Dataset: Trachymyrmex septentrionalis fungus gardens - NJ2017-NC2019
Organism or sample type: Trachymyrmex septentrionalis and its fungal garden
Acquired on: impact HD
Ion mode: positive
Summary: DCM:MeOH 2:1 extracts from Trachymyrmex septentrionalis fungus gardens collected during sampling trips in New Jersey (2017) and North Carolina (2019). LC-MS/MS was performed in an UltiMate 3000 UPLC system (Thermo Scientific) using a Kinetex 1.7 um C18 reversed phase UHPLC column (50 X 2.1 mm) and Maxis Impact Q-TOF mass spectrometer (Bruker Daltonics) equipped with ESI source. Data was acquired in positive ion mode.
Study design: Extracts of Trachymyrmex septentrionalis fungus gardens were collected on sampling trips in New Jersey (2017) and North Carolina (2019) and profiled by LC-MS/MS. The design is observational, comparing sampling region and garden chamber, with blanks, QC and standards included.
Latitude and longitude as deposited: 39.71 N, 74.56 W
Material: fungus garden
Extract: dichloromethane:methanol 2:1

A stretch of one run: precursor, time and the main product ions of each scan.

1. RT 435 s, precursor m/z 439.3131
vs (over 70%):
173.001
m (10 to 30%):
437.191 / 439.311
w (up to 10%):
95.055 / 97.073 / 107.064 / 123.090 / 139.088 / 149.109 / 174.004 / 191.015 / 397.339 / 408.451 / 437.354

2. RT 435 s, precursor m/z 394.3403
vs (over 70%):
394.340
m (10 to 30%):
134.073
w (up to 10%):
81.039 / 95.057 / 135.076 / 199.133 / 210.110 / 282.213 / 322.245 / 323.249 / 324.253

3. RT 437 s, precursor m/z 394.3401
vs (over 70%):
394.340
m (10 to 30%):
134.072
w (up to 10%):
83.055 / 91.024 / 95.059 / 97.074 / 106.037 / 109.075 / 135.077 / 145.078 / 161.108 / 183.100 / 245.180 / 252.159 / 253.140 / 268.168 / 322.243 / 323.252 / 324.263 / 355.245 / 392.381

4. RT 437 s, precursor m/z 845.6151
vs (over 70%):
715.477 / 843.602 / 845.613
s (30 to 70%):
713.462 / 716.480
m (10 to 30%):
529.346 / 531.360 / 714.465 / 842.610
w (up to 10%):
319.214 / 491.264 / 503.371 / 547.357 / 588.358 / 601.375 / 603.382 / 645.453 / 673.480 / 717.485 / 825.590 / 827.608 / 828.602

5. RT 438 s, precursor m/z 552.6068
vs (over 70%):
552.606
s (30 to 70%):
296.320
m (10 to 30%):
297.323
w (up to 10%):
268.287 / 282.304 / 300.314 / 301.318 / 324.353 / 534.596 / 535.599 / 550.626

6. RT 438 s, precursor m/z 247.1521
vs (over 70%):
124.061
m (10 to 30%):
107.033 / 148.064
w (up to 10%):
83.030 / 125.064 / 165.092

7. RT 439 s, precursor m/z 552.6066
vs (over 70%):
552.607
s (30 to 70%):
296.320
m (10 to 30%):
297.323
w (up to 10%):
268.287 / 282.303 / 298.327 / 300.315 / 301.319 / 324.353 / 534.596 / 535.599 / 550.627

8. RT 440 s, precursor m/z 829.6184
vs (over 70%):
829.619
s (30 to 70%):
827.603
m (10 to 30%):
531.364
w (up to 10%):
153.106 / 319.214 / 321.228 / 529.348 / 530.350 / 532.370 / 533.370 / 561.374 / 655.491 / 656.490 / 657.509 / 658.504 / 825.584 / 826.593

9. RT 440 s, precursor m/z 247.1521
vs (over 70%):
124.061
m (10 to 30%):
148.064 / 165.092
w (up to 10%):
83.029 / 107.033 / 125.064 / 189.091

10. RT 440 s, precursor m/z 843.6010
vs (over 70%):
843.599
s (30 to 70%):
713.460 / 714.464 / 841.611
m (10 to 30%):
529.345 / 715.470 / 840.594
w (up to 10%):
184.055 / 319.212 / 530.354 / 531.361 / 543.367 / 545.371 / 547.363 / 573.353 / 601.368 / 672.460 / 716.475 / 825.597 / 826.592 / 840.681 / 841.503

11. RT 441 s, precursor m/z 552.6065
vs (over 70%):
552.607
s (30 to 70%):
296.320
m (10 to 30%):
297.323
w (up to 10%):
268.287 / 282.304 / 298.327 / 300.315 / 301.319 / 324.353 / 534.596 / 535.600 / 550.627

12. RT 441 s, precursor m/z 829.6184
vs (over 70%):
827.605 / 829.619
m (10 to 30%):
531.362
w (up to 10%):
319.215 / 321.232 / 529.347 / 530.353 / 532.366 / 655.490 / 657.509 / 658.511 / 825.585 / 826.596

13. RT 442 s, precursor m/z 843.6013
vs (over 70%):
843.602
s (30 to 70%):
713.463 / 841.599
m (10 to 30%):
319.214 / 714.468 / 715.465 / 840.612
w (up to 10%):
297.242 / 337.151 / 543.363 / 544.369 / 545.344 / 546.349 / 547.361 / 643.448 / 655.492 / 657.501 / 716.468 / 797.600 / 825.595 / 839.610 / 840.704

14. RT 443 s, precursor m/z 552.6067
vs (over 70%):
552.606
s (30 to 70%):
296.320
m (10 to 30%):
297.324
w (up to 10%):
268.288 / 282.304 / 298.327 / 300.315 / 301.319 / 324.353 / 534.596 / 535.599 / 550.626

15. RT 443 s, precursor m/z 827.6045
vs (over 70%):
827.605
m (10 to 30%):
529.349 / 531.364 / 825.588
w (up to 10%):
81.039 / 109.074 / 313.263 / 319.216 / 321.228 / 411.362 / 491.371 / 530.356 / 532.369 / 533.373 / 653.473 / 654.485 / 655.492 / 656.492 / 657.507 / 658.508 / 783.582 / 824.590

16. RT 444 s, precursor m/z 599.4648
vs (over 70%):
319.214 / 411.354
s (30 to 70%):
412.359
m (10 to 30%):
320.218 / 321.230 / 596.635 / 596.653 / 599.462
w (up to 10%):
157.078 / 271.121 / 301.204 / 311.282 / 312.317 / 413.362 / 423.355 / 429.330 / 430.329 / 595.677 / 596.447 / 597.438 / 597.488 / 597.603

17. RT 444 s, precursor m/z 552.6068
vs (over 70%):
552.606
s (30 to 70%):
296.320
m (10 to 30%):
297.324
w (up to 10%):
268.287 / 282.304 / 298.328 / 300.315 / 301.319 / 324.352 / 534.596 / 535.599 / 550.626

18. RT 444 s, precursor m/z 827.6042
vs (over 70%):
827.604
m (10 to 30%):
529.349 / 825.590
w (up to 10%):
135.094 / 251.224 / 279.218 / 319.214 / 320.222 / 321.230 / 530.351 / 531.365 / 532.365 / 533.369 / 599.512 / 615.497 / 653.477 / 655.490 / 656.493 / 657.503 / 824.583 / 824.638 / 825.774

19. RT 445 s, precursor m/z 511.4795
vs (over 70%):
508.579
s (30 to 70%):
509.584
m (10 to 30%):
121.075 / 135.093 / 256.249 / 415.427
w (up to 10%):
81.038 / 95.055 / 97.072 / 107.056 / 109.072 / 123.090 / 149.108 / 283.250 / 416.427 / 433.436 / 434.438 / 458.433 / 469.342 / 509.310 / 509.382 / 509.446

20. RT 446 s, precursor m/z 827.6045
vs (over 70%):
827.604
s (30 to 70%):
825.590
m (10 to 30%):
529.348
w (up to 10%):
195.080 / 251.223 / 319.214 / 508.371 / 530.353 / 531.363 / 532.369 / 653.476 / 654.488 / 655.488 / 656.496 / 657.503 / 824.576 / 825.494

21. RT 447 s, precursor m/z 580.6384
vs (over 70%):
580.639
m (10 to 30%):
296.320 / 324.353 / 578.659
w (up to 10%):
268.288 / 269.291 / 272.283 / 282.304 / 297.324 / 298.326 / 300.315 / 301.319 / 310.336 / 325.357 / 326.362 / 328.348 / 352.386 / 353.390 / 356.384 / 562.628 / 563.632 / 564.636

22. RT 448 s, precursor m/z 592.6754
vs (over 70%):
592.675
w (up to 10%):
282.304 / 284.320 / 338.367 / 340.386 / 352.383 / 590.658

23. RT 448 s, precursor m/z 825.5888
vs (over 70%):
825.592
m (10 to 30%):
529.346
w (up to 10%):
107.058 / 155.083 / 161.114 / 175.052 / 251.219 / 279.222 / 319.215 / 371.320 / 508.375 / 530.351 / 531.361 / 532.367 / 615.493 / 650.586 / 653.470 / 655.492 / 822.604 / 822.685 / 823.579 / 823.733

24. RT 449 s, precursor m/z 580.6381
vs (over 70%):
580.638
m (10 to 30%):
296.320 / 324.353 / 578.658
w (up to 10%):
268.287 / 269.290 / 272.281 / 282.303 / 297.322 / 300.314 / 310.339 / 325.356 / 326.360 / 328.348 / 329.353 / 352.385 / 353.388 / 356.380 / 562.628 / 563.631 / 564.633

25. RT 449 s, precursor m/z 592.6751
vs (over 70%):
592.675
w (up to 10%):
282.304 / 284.318 / 295.288 / 340.386 / 352.385 / 590.657

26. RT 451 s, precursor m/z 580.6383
vs (over 70%):
580.638
m (10 to 30%):
296.320 / 324.353 / 578.658
w (up to 10%):
268.287 / 269.290 / 272.282 / 282.303 / 297.323 / 298.325 / 300.315 / 301.317 / 310.337 / 325.357 / 328.347 / 329.353 / 352.385 / 353.389 / 356.383 / 562.628 / 563.631 / 564.635

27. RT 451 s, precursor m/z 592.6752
vs (over 70%):
592.674
w (up to 10%):
282.301 / 284.318 / 340.384 / 590.661

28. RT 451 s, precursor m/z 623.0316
vs (over 70%):
540.004 / 623.031
s (30 to 70%):
477.986
m (10 to 30%):
393.963 / 413.970 / 455.985 / 475.990 / 558.014
w (up to 10%):
269.923 / 289.931 / 331.945 / 351.951 / 353.946 / 373.957 / 415.966 / 457.980 / 541.005

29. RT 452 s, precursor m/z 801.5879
vs (over 70%):
801.587
s (30 to 70%):
799.577
m (10 to 30%):
335.211 / 673.474
w (up to 10%):
149.113 / 184.055 / 275.186 / 279.217 / 333.191 / 489.354 / 491.365 / 505.349 / 507.360 / 545.340 / 629.479 / 630.474 / 631.517 / 657.505 / 674.468 / 687.479 / 798.544 / 798.593

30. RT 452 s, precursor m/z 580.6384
vs (over 70%):
580.638
m (10 to 30%):
296.320 / 324.353 / 578.658
w (up to 10%):
268.287 / 269.291 / 272.282 / 282.304 / 297.323 / 300.315 / 310.339 / 325.357 / 326.363 / 328.348 / 329.352 / 338.368 / 352.386 / 353.389 / 356.382 / 562.627 / 563.631 / 564.635
